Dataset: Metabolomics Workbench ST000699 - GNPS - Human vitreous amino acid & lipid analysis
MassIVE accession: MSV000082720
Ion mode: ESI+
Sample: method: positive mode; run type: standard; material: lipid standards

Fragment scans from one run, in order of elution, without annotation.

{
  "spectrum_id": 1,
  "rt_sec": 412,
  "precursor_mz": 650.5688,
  "Mz": [59.0636,88.1136,562.4014,563.3952,570.4454,599.2855,650.5629],
  "intensity": [19,218,15,59,135,15,1000]
}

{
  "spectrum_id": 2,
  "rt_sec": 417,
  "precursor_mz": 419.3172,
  "Mz": [71.0868,127.1473,149.0218,155.1412,167.0334,201.1482,229.1800,230.1814,256.9982,258.1824,275.1616,338.9688,358.9551,358.9698,378.1185,384.3245,419.3234],
  "intensity": [165,129,709,81,112,77,189,424,78,131,135,60,278,62,63,1000,706]
}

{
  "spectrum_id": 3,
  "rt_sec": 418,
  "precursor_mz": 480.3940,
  "Mz": [88.1123,89.1175,90.1191,207.0308,223.0606,297.0862,390.9876,480.3900],
  "intensity": [1000,532,89,148,83,101,70,740]
}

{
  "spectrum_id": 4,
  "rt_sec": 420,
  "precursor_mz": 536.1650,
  "Mz": [147.0644,149.0449,221.0846,265.0193,281.0504,299.0623,326.9635,341.0193,415.0369,503.1053,519.1401,536.1644],
  "intensity": [116,63,61,40,1000,140,177,121,261,363,270,903]
}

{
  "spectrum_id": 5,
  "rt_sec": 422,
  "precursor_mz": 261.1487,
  "Mz": [98.9757,99.9806,140.0042,141.0014,141.0134,142.0317,158.9996,159.0315,159.9983,160.0391,178.0083,201.0620,220.0090,261.1487],
  "intensity": [1000,192,212,138,69,174,221,98,160,74,117,83,115,141]
}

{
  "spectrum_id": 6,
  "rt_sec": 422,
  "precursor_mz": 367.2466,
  "Mz": [220.9614,220.9779,279.0956,280.0909,314.0045,332.1755,367.2423],
  "intensity": [134,200,50,727,106,55,1000]
}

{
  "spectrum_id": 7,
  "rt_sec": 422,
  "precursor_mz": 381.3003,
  "Mz": [172.9379,200.9670,218.9405,260.9671,298.9504,381.3003],
  "intensity": [153,66,258,150,181,1000]
}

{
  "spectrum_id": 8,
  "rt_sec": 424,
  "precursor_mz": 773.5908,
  "Mz": [184.0729,579.5328,601.5139,725.5063,762.5990,773.5894],
  "intensity": [172,41,84,148,1000,132]
}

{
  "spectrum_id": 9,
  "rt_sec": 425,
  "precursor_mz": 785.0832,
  "Mz": [146.9815,455.2533,579.5320,601.5136,602.5177,725.5065,726.5084,785.0831],
  "intensity": [143,43,336,674,71,1000,112,187]
}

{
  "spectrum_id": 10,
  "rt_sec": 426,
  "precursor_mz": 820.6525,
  "Mz": [184.0732,762.5984,820.6511],
  "intensity": [121,1000,155]
}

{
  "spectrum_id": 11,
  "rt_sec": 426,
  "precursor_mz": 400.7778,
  "Mz": [125.0023,309.2081,327.2170,327.2372,400.7798],
  "intensity": [52,1000,109,127,183]
}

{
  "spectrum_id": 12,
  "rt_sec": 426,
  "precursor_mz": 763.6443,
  "Mz": [125.0012,184.0739,185.0771,761.1476],
  "intensity": [47,1000,367,110]
}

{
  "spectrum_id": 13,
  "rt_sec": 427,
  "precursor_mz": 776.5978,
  "Mz": [146.9798,198.0909,355.0808,579.5361,601.5177,672.4769,725.5079,741.2142,768.6074],
  "intensity": [95,1000,59,406,204,189,56,212,950]
}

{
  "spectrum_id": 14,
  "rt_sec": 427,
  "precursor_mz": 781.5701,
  "Mz": [184.0804,357.1756,433.2764,492.2998,492.3486,579.5321,646.4467,741.4734,752.0295,762.5951,762.6249,764.5289,779.0508,781.5739],
  "intensity": [8,16,11,10,174,57,103,36,19,11,7,10,7,1000]
}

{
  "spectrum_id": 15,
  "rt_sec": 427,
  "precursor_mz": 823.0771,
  "Mz": [184.0729,763.6022,764.6029,784.5842,785.5817,823.0776],
  "intensity": [97,109,1000,50,45,216]
}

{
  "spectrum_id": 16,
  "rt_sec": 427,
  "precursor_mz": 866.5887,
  "Mz": [601.5076,725.5027,784.5779,866.5852],
  "intensity": [62,167,977,1000]
}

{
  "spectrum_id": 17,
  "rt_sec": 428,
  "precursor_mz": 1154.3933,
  "Mz": [184.0724,725.5022,762.5942,763.6220,763.6535,784.5799,1154.3813],
  "intensity": [44,87,1000,222,58,966,661]
}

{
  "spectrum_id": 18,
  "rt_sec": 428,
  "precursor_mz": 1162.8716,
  "Mz": [59.0640,610.5874,611.5906,1162.8712],
  "intensity": [42,868,1000,942]
}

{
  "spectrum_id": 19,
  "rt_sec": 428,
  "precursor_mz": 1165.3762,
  "Mz": [59.0615,534.5258,552.5288,609.6369,610.5832,611.5555,611.5910,612.5842,612.6099,613.5981,725.4946,784.5465,784.5864,1025.9828,1135.2958,1165.3800],
  "intensity": [48,81,51,43,349,43,1000,521,344,323,59,98,949,42,59,962]
}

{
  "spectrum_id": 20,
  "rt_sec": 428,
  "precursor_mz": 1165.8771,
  "Mz": [552.5196,610.5851,611.6028,612.5940,613.5985,614.5927,725.5018,784.5767,785.5848,1165.8806],
  "intensity": [28,27,28,63,24,26,67,570,262,1000]
}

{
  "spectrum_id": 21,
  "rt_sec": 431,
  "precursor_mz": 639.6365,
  "Mz": [88.1139,264.2690,516.5190,534.5251,552.5355,639.6364],
  "intensity": [515,96,23,280,105,1000]
}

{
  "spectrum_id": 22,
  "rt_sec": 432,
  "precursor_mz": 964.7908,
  "Mz": [413.2662,574.5162,964.7910],
  "intensity": [202,1000,446]
}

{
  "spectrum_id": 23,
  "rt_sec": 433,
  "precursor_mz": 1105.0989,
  "Mz": [264.2690,516.5144,517.5165,534.5245,535.5280,552.5345,553.5383],
  "intensity": [106,50,57,1000,957,461,459]
}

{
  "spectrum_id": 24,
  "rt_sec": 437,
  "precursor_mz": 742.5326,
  "Mz": [120.9667,164.0082,429.2383,579.5326,601.5132,619.5251,699.4891,742.5334],
  "intensity": [11,43,9,91,119,6,137,1000]
}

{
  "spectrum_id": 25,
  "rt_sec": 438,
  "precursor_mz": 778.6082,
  "Mz": [59.0636,473.3366,538.4025,579.5334,593.5483,671.1723,720.5529,743.6144,761.3554,778.6046],
  "intensity": [19,18,27,457,30,18,294,51,20,1000]
}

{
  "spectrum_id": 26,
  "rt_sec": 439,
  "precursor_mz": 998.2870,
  "Mz": [221.0853,223.0640,266.9964,281.0515,297.0815,299.0605,341.0166,355.0686,359.0324,371.1001,415.0364,429.0880,445.1195,503.1066,519.1362,725.1599,741.1896,963.2515,998.2810],
  "intensity": [9,11,13,38,14,8,44,155,10,175,10,129,121,66,22,8,8,97,1000]
}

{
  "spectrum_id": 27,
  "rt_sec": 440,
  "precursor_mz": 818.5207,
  "Mz": [445.2007,488.2447,715.4515,758.4962,776.5078,818.5187],
  "intensity": [44,42,143,1000,142,360]
}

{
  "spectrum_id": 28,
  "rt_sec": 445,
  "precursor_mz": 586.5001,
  "Mz": [59.0626,88.1115,127.1094,177.1083,327.2415,327.2558,413.2650,425.3741,569.4061,570.5331,586.5039],
  "intensity": [58,622,68,60,55,164,62,312,271,108,1000]
}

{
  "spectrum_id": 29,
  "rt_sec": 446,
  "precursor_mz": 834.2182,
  "Mz": [223.0603,267.0003,281.0510,297.0782,299.0664,341.0156,355.0717,371.1007,415.0371,429.0851,429.1005,445.1218,447.0901,489.0566,505.0860,727.1155,834.2170],
  "intensity": [49,34,107,42,33,52,301,320,16,31,42,113,19,26,20,14,1000]
}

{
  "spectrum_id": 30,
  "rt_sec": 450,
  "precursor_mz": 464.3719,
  "Mz": [74.0975,149.0205,149.0317,171.1328,343.0200,435.3302,447.1096,464.3721],
  "intensity": [359,52,26,42,276,44,90,1000]
}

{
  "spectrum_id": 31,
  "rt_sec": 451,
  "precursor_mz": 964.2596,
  "Mz": [88.1129,767.9904,841.1208,904.4562,964.2602],
  "intensity": [347,107,149,39,1000]
}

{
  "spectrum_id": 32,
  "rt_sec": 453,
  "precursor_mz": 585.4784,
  "Mz": [59.0609,59.0662,312.2608,314.2767,314.3029,413.2553,508.3341,550.4896,550.5061],
  "intensity": [624,435,130,872,523,1000,166,692,519]
}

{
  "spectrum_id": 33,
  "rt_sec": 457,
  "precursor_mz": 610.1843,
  "Mz": [221.0841,266.9990,281.0515,355.0703,400.9832,415.0369,489.0574,577.1264,610.1834],
  "intensity": [117,98,124,650,79,49,26,28,1000]
}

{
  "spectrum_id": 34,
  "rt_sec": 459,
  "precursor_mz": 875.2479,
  "Mz": [59.0622,212.1766,624.8499,762.2527,812.9255,875.2463],
  "intensity": [196,50,57,63,49,1000]
}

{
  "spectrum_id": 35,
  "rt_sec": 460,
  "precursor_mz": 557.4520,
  "Mz": [59.0623,167.0833,496.9625,540.4201,557.4572],
  "intensity": [189,35,457,318,1000]
}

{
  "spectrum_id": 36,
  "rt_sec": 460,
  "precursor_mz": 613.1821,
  "Mz": [73.0485,147.0629,221.0813,222.0828,223.0801,267.0006,267.9949,268.9857,269.0017,269.9863,270.0025,281.0493,281.0582,282.0539,283.0521,284.0457,355.0700,356.0706,357.0693,358.0666,372.1057,374.0961,401.9825,402.9746,403.9802,403.9942,416.0356,417.0354,492.0669,509.0555,580.0980,580.1240,596.1579,613.1824],
  "intensity": [10,7,23,43,16,17,15,19,23,8,12,8,7,34,28,15,71,123,164,165,9,15,12,19,14,9,12,8,20,7,7,12,12,1000]
}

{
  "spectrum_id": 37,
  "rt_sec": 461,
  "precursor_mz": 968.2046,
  "Mz": [221.0833,371.0909,400.9817,534.9659,549.0204,623.0381,668.9607,683.0150,742.9824,757.0220,757.0477,845.0966,861.1234,933.1294,933.1706,933.2032,951.1609,951.1962,968.2051],
  "intensity": [61,47,65,103,49,102,192,129,46,245,56,926,887,46,46,52,143,95,1000]
}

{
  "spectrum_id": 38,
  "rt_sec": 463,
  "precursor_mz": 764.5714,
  "Mz": [102.1280,579.5332,764.5665],
  "intensity": [136,741,1000]
}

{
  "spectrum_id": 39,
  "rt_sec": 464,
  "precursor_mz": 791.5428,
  "Mz": [86.0948,87.0624,129.1027,184.0720,185.0756,478.1901,685.4186,685.4442,791.5353],
  "intensity": [59,120,614,770,108,69,99,411,1000]
}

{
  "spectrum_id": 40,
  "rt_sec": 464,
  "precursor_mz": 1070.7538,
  "Mz": [607.3897,663.4489,680.4808,1070.7643],
  "intensity": [72,1000,202,125]
}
